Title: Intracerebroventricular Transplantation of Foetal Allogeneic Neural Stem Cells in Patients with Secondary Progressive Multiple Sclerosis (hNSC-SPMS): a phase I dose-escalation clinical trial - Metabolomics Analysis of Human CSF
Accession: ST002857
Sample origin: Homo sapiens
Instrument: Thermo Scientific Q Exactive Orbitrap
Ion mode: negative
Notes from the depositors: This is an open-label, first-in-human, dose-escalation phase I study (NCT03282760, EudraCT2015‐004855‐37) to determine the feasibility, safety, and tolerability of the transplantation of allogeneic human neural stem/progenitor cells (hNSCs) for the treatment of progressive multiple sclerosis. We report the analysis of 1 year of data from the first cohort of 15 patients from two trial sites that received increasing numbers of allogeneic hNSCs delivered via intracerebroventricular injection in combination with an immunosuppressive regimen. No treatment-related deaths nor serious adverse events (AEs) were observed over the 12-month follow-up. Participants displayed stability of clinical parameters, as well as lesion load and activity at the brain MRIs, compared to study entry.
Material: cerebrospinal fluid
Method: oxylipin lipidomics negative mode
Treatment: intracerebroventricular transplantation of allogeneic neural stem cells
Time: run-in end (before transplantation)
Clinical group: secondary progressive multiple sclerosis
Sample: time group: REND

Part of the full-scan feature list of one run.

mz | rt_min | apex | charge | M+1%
327.974 | 1.83 | 3.7e4 | - | -
658.159 | 1.83 | 2.9e4 | - | -
204.089 | 1.83 | 2.8e4 | - | -
212.094 | 1.83 | 2.4e4 | - | -
136.931 | 1.83 | 2.1e4 | - | -
221.104 | 1.83 | 6.4e4 | - | -
259.120 | 1.83 | 3.5e4 | - | -
206.082 | 1.83 | 2.8e4 | - | -
274.132 | 1.83 | 2.5e4 | - | -
447.065 | 1.83 | 2.1e4 | - | -
237.136 | 1.83 | 2.1e4 | - | -
183.066 | 1.84 | 3.1e4 | - | -
256.121 | 1.84 | 2.7e4 | - | -
227.913 | 1.84 | 2.5e4 | - | -
119.060 | 1.85 | 5.2e4 | - | -
245.104 | 1.85 | 4.2e4 | - | -
230.105 | 1.85 | 3.8e4 | - | -
140.058 | 1.85 | 3.1e4 | - | -
214.073 | 1.85 | 2.7e4 | - | -
184.062 | 1.85 | 2.6e4 | - | -
242.105 | 1.85 | 2.5e4 | - | -
115.029 | 1.85 | 1.9e4 | - | -
121.051 | 1.85 | 1.4e5 | - | -
107.035 | 1.85 | 1.2e5 | - | -
191.093 | 1.85 | 1.2e5 | - | -
147.067 | 1.85 | 1.1e5 | - | -
171.067 | 1.85 | 1.1e5 | - | -
133.051 | 1.85 | 1.1e5 | - | -
146.071 | 1.85 | 8.5e4 | - | -
190.073 | 1.85 | 3.1e4 | - | -
210.078 | 1.85 | 2.5e4 | - | -
118.965 | 1.85 | 2.5e4 | - | -
132.056 | 1.86 | 2.2e5 | - | -
124.051 | 1.86 | 1.9e5 | - | -
131.035 | 1.86 | 1.5e5 | - | -
225.007 | 1.86 | 1.1e5 | - | -
134.071 | 1.86 | 4.5e4 | - | -
165.077 | 1.86 | 3.9e4 | - | -
219.125 | 1.86 | 3.6e4 | - | -
165.055 | 1.86 | 3.5e4 | - | -
131.043 | 1.86 | 2.3e4 | - | -
179.101 | 1.87 | 5.0e4 | - | -
172.062 | 1.87 | 4.6e4 | - | -
131.060 | 1.87 | 4.2e4 | - | -
198.078 | 1.87 | 3.6e4 | - | -
200.094 | 1.87 | 3.1e4 | - | -
258.136 | 1.87 | 2.3e4 | - | -
118.926 | 1.87 | 8.2e4 | - | -
192.928 | 1.87 | 6.8e4 | - | -
186.078 | 1.87 | 5.3e4 | - | -
149.936 | 1.88 | 1.1e5 | - | -
144.056 | 1.88 | 8.2e4 | - | -
193.926 | 1.88 | 8.2e4 | - | -
229.109 | 1.88 | 7.3e4 | - | -
202.098 | 1.88 | 6.2e4 | - | -
204.114 | 1.88 | 5.0e4 | - | -
244.120 | 1.88 | 4.0e4 | - | -
232.120 | 1.88 | 3.3e4 | - | -
135.067 | 1.88 | 3.2e4 | - | -
227.129 | 1.88 | 2.4e4 | - | -
263.152 | 1.88 | 2.1e4 | - | -
217.109 | 1.89 | 1.1e5 | - | -
205.109 | 1.89 | 1.0e5 | - | -
190.098 | 1.89 | 9.5e4 | - | -
163.087 | 1.89 | 7.1e4 | - | -
147.920 | 1.89 | 6.5e4 | - | -
161.083 | 1.89 | 4.4e4 | - | -
236.093 | 1.89 | 3.0e4 | - | -
240.911 | 1.89 | 2.6e4 | - | -
129.045 | 1.89 | 2.6e4 | - | -
255.088 | 1.89 | 5.5e4 | - | -
194.973 | 1.89 | 4.1e4 | - | -
257.914 | 1.89 | 3.7e4 | - | -
204.066 | 1.89 | 2.5e4 | - | -
146.922 | 1.90 | 8.2e4 | - | -
191.947 | 1.90 | 4.6e4 | - | -
231.125 | 1.90 | 4.0e4 | - | -
174.863 | 1.90 | 2.3e4 | - | -
114.933 | 1.90 | 8.2e4 | - | -
447.083 | 1.90 | 2.2e4 | - | -
270.136 | 1.90 | 1.9e4 | - | -
165.019 | 1.91 | 5.0e4 | - | -
213.077 | 1.91 | 3.7e4 | - | -
239.093 | 1.91 | 2.6e4 | - | -
123.945 | 1.91 | 2.1e4 | - | -
125.096 | 1.91 | 2.0e4 | - | -
275.152 | 1.92 | 2.7e4 | - | -
154.995 | 1.92 | 2.3e4 | - | -
176.092 | 1.92 | 4.4e4 | - | -
209.129 | 1.92 | 2.5e4 | - | -
114.074 | 1.92 | 2.0e4 | - | -
225.074 | 1.93 | 3.0e4 | - | -
243.018 | 1.93 | 2.7e4 | - | -
219.845 | 1.93 | 2.1e4 | - | -
157.086 | 1.94 | 2.0e5 | 1 | 9
197.082 | 1.94 | 2.8e4 | - | -
250.156 | 1.94 | 1.9e4 | - | -
117.927 | 1.94 | 2.7e5 | 1 | 9
200.129 | 1.94 | 4.6e4 | - | -
194.924 | 1.94 | 2.7e4 | - | -
329.901 | 1.94 | 2.7e4 | - | -
211.109 | 1.94 | 2.0e4 | - | -
146.922 | 1.95 | 8.2e4 | - | -
328.904 | 1.95 | 2.1e4 | - | -
261.135 | 1.96 | 4.5e4 | - | -
147.957 | 1.96 | 3.7e4 | - | -
177.103 | 1.96 | 2.1e4 | - | -
323.885 | 1.97 | 2.1e4 | - | -
696.773 | 1.98 | 6.5e4 | 2 | 80
190.949 | 1.98 | 2.6e4 | - | -
179.034 | 1.99 | 2.0e4 | - | -
146.922 | 2.00 | 7.5e4 | - | -
285.927 | 2.00 | 2.2e4 | - | -
199.097 | 2.01 | 6.8e4 | - | -
215.009 | 2.01 | 5.2e4 | - | -
136.894 | 2.01 | 3.5e4 | - | -
127.075 | 2.01 | 2.3e4 | - | -
583.257 | 2.02 | 4.9e4 | - | -
155.107 | 2.02 | 4.8e4 | - | -
199.007 | 2.02 | 3.0e4 | - | -
345.156 | 2.02 | 2.7e4 | - | -
521.083 | 2.02 | 2.0e4 | - | -
236.912 | 2.03 | 2.0e4 | - | -
273.098 | 2.04 | 4.6e4 | - | -
216.854 | 2.04 | 4.0e4 | - | -
299.114 | 2.05 | 1.9e4 | - | -
389.092 | 2.06 | 2.8e4 | - | -
320.887 | 2.06 | 2.0e4 | - | -
185.042 | 2.06 | 2.0e4 | - | -
144.045 | 2.06 | 1.9e4 | - | -
224.093 | 2.06 | 2.7e4 | - | -
661.998 | 2.06 | 2.7e4 | - | -
297.135 | 2.07 | 5.3e4 | - | -
343.140 | 2.08 | 4.7e4 | - | -
660.001 | 2.08 | 2.8e4 | - | -
335.961 | 2.08 | 2.3e4 | - | -
143.070 | 2.08 | 9.6e4 | - | -
252.997 | 2.08 | 1.9e4 | - | -
248.960 | 2.09 | 3.6e4 | - | -
174.887 | 2.09 | 2.3e4 | - | -
243.088 | 2.09 | 2.1e4 | - | -
256.156 | 2.09 | 2.1e4 | - | -
173.081 | 2.10 | 9.1e4 | - | -
144.922 | 2.10 | 5.0e4 | - | -
231.931 | 2.10 | 3.5e4 | - | -
169.050 | 2.11 | 2.4e4 | - | -
221.983 | 2.11 | 2.1e4 | - | -
127.039 | 2.12 | 4.2e4 | - | -
511.117 | 2.13 | 3.7e4 | - | -
405.177 | 2.13 | 2.0e4 | - | -
239.949 | 2.13 | 1.9e4 | - | -
155.070 | 2.14 | 3.4e4 | - | -
258.171 | 2.14 | 2.3e4 | - | -
141.091 | 2.14 | 1.9e4 | - | -
359.946 | 2.15 | 8.0e4 | - | -
311.961 | 2.15 | 6.0e4 | - | -
300.934 | 2.15 | 2.7e4 | - | -
253.108 | 2.15 | 2.2e4 | - | -
289.906 | 2.15 | 9.9e4 | - | -
146.922 | 2.15 | 7.5e4 | - | -
135.044 | 2.15 | 7.1e4 | - | -
322.000 | 2.15 | 4.3e4 | - | -
271.119 | 2.15 | 3.6e4 | - | -
285.135 | 2.15 | 3.5e4 | - | -
377.951 | 2.15 | 2.8e4 | - | -
315.145 | 2.15 | 2.7e4 | - | -
272.974 | 2.15 | 2.3e4 | - | -
304.992 | 2.15 | 2.0e4 | - | -
267.124 | 2.15 | 2.0e4 | - | -
255.011 | 2.16 | 2.2e5 | - | -
220.976 | 2.16 | 1.9e5 | - | -
382.006 | 2.16 | 1.5e5 | 1 | 20
431.962 | 2.16 | 1.5e5 | 1 | 21
254.937 | 2.16 | 1.2e5 | - | -
451.988 | 2.16 | 1.1e5 | 1 | 27
243.124 | 2.16 | 9.5e4 | - | -
253.015 | 2.16 | 9.1e4 | - | -
419.978 | 2.16 | 8.6e4 | 1 | 34
118.926 | 2.16 | 6.6e4 | - | -
227.016 | 2.16 | 6.4e4 | - | -
407.984 | 2.16 | 6.1e4 | - | -
355.047 | 2.16 | 5.6e4 | - | -
307.932 | 2.16 | 4.5e4 | - | -
496.015 | 2.16 | 4.2e4 | - | -
335.889 | 2.16 | 4.1e4 | - | -
349.917 | 2.16 | 4.0e4 | - | -
304.933 | 2.16 | 3.9e4 | - | -
209.067 | 2.16 | 3.5e4 | - | -
315.930 | 2.16 | 3.3e4 | - | -
381.027 | 2.16 | 3.0e4 | - | -
441.960 | 2.16 | 3.0e4 | - | -
499.950 | 2.16 | 3.0e4 | - | -
297.939 | 2.16 | 2.2e4 | - | -
167.071 | 2.16 | 2.1e4 | - | -
211.046 | 2.16 | 2.0e5 | - | -
281.010 | 2.16 | 1.8e5 | - | -
307.948 | 2.16 | 1.0e5 | - | -
213.113 | 2.16 | 5.5e4 | - | -
241.108 | 2.16 | 5.2e4 | - | -
265.965 | 2.16 | 5.2e4 | - | -
267.964 | 2.16 | 5.2e4 | - | -
465.110 | 2.16 | 4.8e4 | - | -
278.995 | 2.16 | 4.8e4 | - | -
375.053 | 2.16 | 4.6e4 | - | -
169.086 | 2.16 | 4.1e4 | - | -
308.931 | 2.16 | 4.0e4 | - | -
223.974 | 2.16 | 3.9e4 | - | -
315.920 | 2.16 | 3.1e4 | - | -
262.970 | 2.16 | 2.8e4 | - | -
308.993 | 2.16 | 2.5e4 | - | -
246.967 | 2.16 | 2.3e4 | - | -
312.935 | 2.16 | 2.3e4 | - | -
212.045 | 2.16 | 2.2e4 | - | -
253.974 | 2.16 | 2.1e4 | - | -
257.008 | 2.16 | 1.9e4 | - | -
355.988 | 2.17 | 1.4e5 | 1 | 20
247.963 | 2.17 | 7.7e4 | - | -
227.092 | 2.17 | 6.0e4 | - | -
256.934 | 2.17 | 4.8e4 | - | -
279.031 | 2.17 | 3.5e4 | - | -
345.959 | 2.17 | 3.0e4 | - | -
329.161 | 2.17 | 2.6e4 | - | -
229.011 | 2.17 | 2.6e4 | - | -
680.079 | 2.17 | 2.4e4 | - | -
306.931 | 2.17 | 2.3e4 | - | -
301.130 | 2.17 | 2.3e4 | - | -
357.156 | 2.17 | 2.3e4 | - | -
125.060 | 2.17 | 2.0e4 | - | -
419.051 | 2.17 | 2.0e4 | - | -
299.935 | 2.18 | 2.3e5 | - | -
307.984 | 2.18 | 2.0e5 | - | -
541.266 | 2.18 | 1.9e5 | 1 | 33
310.963 | 2.18 | 1.1e5 | - | -
281.969 | 2.18 | 9.9e4 | - | -
301.932 | 2.18 | 8.6e4 | - | -
310.932 | 2.18 | 7.2e4 | - | -
307.969 | 2.18 | 6.2e4 | - | -
291.903 | 2.18 | 5.9e4 | - | -
255.124 | 2.18 | 3.6e4 | - | -
266.963 | 2.18 | 3.0e4 | - | -
171.946 | 2.18 | 2.9e4 | - | -
199.022 | 2.18 | 2.7e4 | - | -
308.984 | 2.18 | 2.5e4 | - | -
324.016 | 2.18 | 2.4e4 | - | -
293.969 | 2.18 | 2.4e4 | - | -
316.075 | 2.18 | 2.2e4 | - | -
744.141 | 2.18 | 1.9e4 | - | -
142.995 | 2.18 | 1.9e4 | - | -
299.150 | 2.18 | 3.6e4 | - | -
137.023 | 2.18 | 3.5e4 | - | -
225.113 | 2.18 | 3.4e4 | - | -
265.974 | 2.18 | 2.6e4 | - | -
188.100 | 2.18 | 2.6e4 | - | -
313.130 | 2.18 | 2.6e4 | - | -
287.151 | 2.19 | 2.3e4 | - | -
113.060 | 2.19 | 2.1e4 | - | -
153.091 | 2.20 | 3.9e4 | - | -
139.075 | 2.20 | 2.0e4 | - | -
168.989 | 2.20 | 2.8e4 | - | -
348.034 | 2.21 | 2.7e4 | - | -
211.097 | 2.22 | 4.7e4 | - | -
275.151 | 2.22 | 2.8e4 | - | -
168.102 | 2.24 | 5.1e4 | - | -
551.148 | 2.24 | 4.6e4 | - | -
269.140 | 2.24 | 2.8e4 | - | -
214.145 | 2.24 | 2.3e5 | 1 | 12
121.028 | 2.24 | 1.3e5 | - | -
183.102 | 2.24 | 3.9e4 | - | -
125.096 | 2.24 | 3.2e4 | - | -
283.119 | 2.24 | 2.8e4 | - | -
149.060 | 2.24 | 2.4e4 | - | -
391.074 | 2.24 | 2.2e4 | - | -
145.966 | 2.24 | 2.1e4 | - | -
243.036 | 2.25 | 1.3e5 | - | -
539.250 | 2.25 | 1.2e5 | 1 | 28
459.999 | 2.25 | 5.7e4 | - | -
209.079 | 2.25 | 4.7e4 | - | -
168.029 | 2.25 | 3.5e4 | - | -
383.983 | 2.25 | 3.1e4 | - | -
335.961 | 2.25 | 3.0e4 | - | -
327.145 | 2.25 | 2.5e4 | - | -
290.941 | 2.25 | 2.3e4 | - | -
253.217 | 2.25 | 2.3e4 | - | -
355.177 | 2.25 | 2.1e4 | - | -
371.171 | 2.25 | 2.1e4 | - | -
194.049 | 2.25 | 2.0e4 | - | -
339.956 | 2.25 | 2.2e5 | 1 | 13
277.016 | 2.25 | 2.0e5 | - | -
535.997 | 2.25 | 2.0e5 | 1 | 35
242.038 | 2.25 | 1.9e5 | - | -
331.924 | 2.25 | 1.4e5 | 1 | 15
287.045 | 2.25 | 1.4e5 | - | -
226.007 | 2.25 | 1.4e5 | - | -
365.904 | 2.25 | 1.2e5 | 1 | 16
227.004 | 2.25 | 9.6e4 | - | -
340.965 | 2.25 | 9.1e4 | - | -
279.013 | 2.25 | 8.8e4 | - | -
485.978 | 2.25 | 8.2e4 | - | -
311.003 | 2.25 | 8.0e4 | - | -
343.962 | 2.25 | 7.0e4 | - | -
118.926 | 2.25 | 6.8e4 | - | -
223.377 | 2.25 | 6.7e4 | - | -
291.016 | 2.25 | 6.2e4 | - | -
296.959 | 2.25 | 4.9e4 | - | -
257.103 | 2.25 | 4.8e4 | - | -
330.926 | 2.25 | 4.7e4 | - | -
309.014 | 2.25 | 4.6e4 | - | -
331.009 | 2.25 | 4.1e4 | - | -
331.071 | 2.25 | 3.9e4 | - | -
285.003 | 2.25 | 3.7e4 | - | -
389.939 | 2.25 | 3.3e4 | - | -
507.960 | 2.25 | 3.1e4 | - | -
330.936 | 2.25 | 3.0e4 | - | -
298.954 | 2.25 | 3.0e4 | - | -
297.957 | 2.25 | 2.9e4 | - | -
324.992 | 2.25 | 2.6e4 | - | -
294.959 | 2.25 | 2.6e4 | - | -
311.150 | 2.25 | 2.2e4 | - | -
341.161 | 2.25 | 2.2e4 | - | -
269.151 | 2.25 | 2.1e4 | - | -
145.086 | 2.26 | 7.0e4 | - | -
161.012 | 2.26 | 2.9e4 | - | -
281.139 | 2.26 | 2.3e4 | - | -
327.932 | 2.26 | 2.3e4 | - | -
189.956 | 2.27 | 2.6e4 | - | -
301.166 | 2.27 | 2.4e4 | - | -
375.166 | 2.27 | 2.2e4 | - | -
135.029 | 2.27 | 2.0e4 | - | -
187.097 | 2.27 | 2.4e5 | - | -
239.091 | 2.27 | 3.8e4 | - | -
273.135 | 2.27 | 3.5e4 | - | -
172.105 | 2.27 | 3.2e4 | - | -
645.131 | 2.27 | 2.1e4 | - | -
299.114 | 2.27 | 1.9e4 | - | -
150.001 | 2.28 | 3.1e4 | - | -
245.983 | 2.28 | 1.9e4 | - | -
333.963 | 2.29 | 3.3e4 | - | -
447.083 | 2.29 | 2.5e4 | - | -
286.970 | 2.29 | 2.8e4 | - | -
245.140 | 2.30 | 4.0e4 | - | -
525.271 | 2.30 | 2.9e4 | - | -
187.941 | 2.31 | 2.5e4 | - | -
385.964 | 2.32 | 7.3e4 | - | -
406.021 | 2.32 | 7.3e4 | - | -
299.072 | 2.32 | 7.0e4 | - | -
361.024 | 2.32 | 6.6e4 | - | -
118.926 | 2.32 | 5.4e4 | - | -
506.037 | 2.32 | 5.0e4 | - | -
150.988 | 2.32 | 4.3e4 | - | -
395.992 | 2.32 | 4.0e4 | - | -
243.088 | 2.32 | 2.8e4 | - | -
297.075 | 2.32 | 1.6e5 | - | -
387.961 | 2.32 | 4.8e4 | - | -
405.192 | 2.32 | 3.8e4 | - | -
364.022 | 2.32 | 3.8e4 | - | -
351.130 | 2.32 | 3.8e4 | - | -
329.176 | 2.32 | 2.8e4 | - | -
323.054 | 2.32 | 2.5e4 | - | -
341.065 | 2.32 | 2.4e4 | - | -
552.149 | 2.32 | 2.4e4 | - | -
363.024 | 2.32 | 2.2e4 | - | -
350.995 | 2.32 | 2.1e4 | - | -
301.006 | 2.33 | 8.3e4 | - | -
216.124 | 2.33 | 3.5e4 | - | -
259.083 | 2.33 | 2.7e4 | - | -
303.145 | 2.33 | 2.5e4 | - | -
146.081 | 2.33 | 2.1e4 | - | -
282.995 | 2.33 | 1.9e4 | - | -
300.026 | 2.34 | 6.9e4 | - | -
301.024 | 2.34 | 5.8e4 | - | -
339.920 | 2.34 | 3.7e4 | - | -
353.014 | 2.34 | 2.4e4 | - | -
200.949 | 2.34 | 2.1e4 | - | -
407.208 | 2.36 | 1.3e5 | 1 | 28
183.004 | 2.36 | 1.0e5 | - | -
425.182 | 2.36 | 1.9e4 | - | -
257.140 | 2.37 | 7.0e4 | - | -
185.082 | 2.37 | 6.0e4 | - | -
153.055 | 2.37 | 2.1e4 | - | -
331.192 | 2.37 | 2.0e4 | - | -
176.962 | 2.37 | 2.0e4 | - | -
143.034 | 2.37 | 2.0e4 | - | -
118.926 | 2.38 | 5.5e4 | - | -
178.948 | 2.38 | 2.4e4 | - | -
104.927 | 2.38 | 2.3e4 | - | -
193.098 | 2.38 | 2.1e4 | - | -
303.989 | 2.38 | 1.4e5 | - | -
283.156 | 2.38 | 2.7e4 | - | -
146.922 | 2.39 | 6.8e4 | - | -
369.174 | 2.39 | 4.0e4 | - | -
166.923 | 2.39 | 3.8e4 | - | -
179.936 | 2.39 | 3.5e4 | - | -
233.947 | 2.39 | 3.1e4 | - | -
180.923 | 2.39 | 2.6e4 | - | -
313.166 | 2.39 | 2.5e4 | - | -
481.245 | 2.39 | 2.5e4 | - | -
182.118 | 2.39 | 2.0e4 | - | -
230.956 | 2.39 | 2.0e4 | - | -
411.158 | 2.40 | 2.4e5 | 1 | 23
428.093 | 2.40 | 4.7e4 | - | -
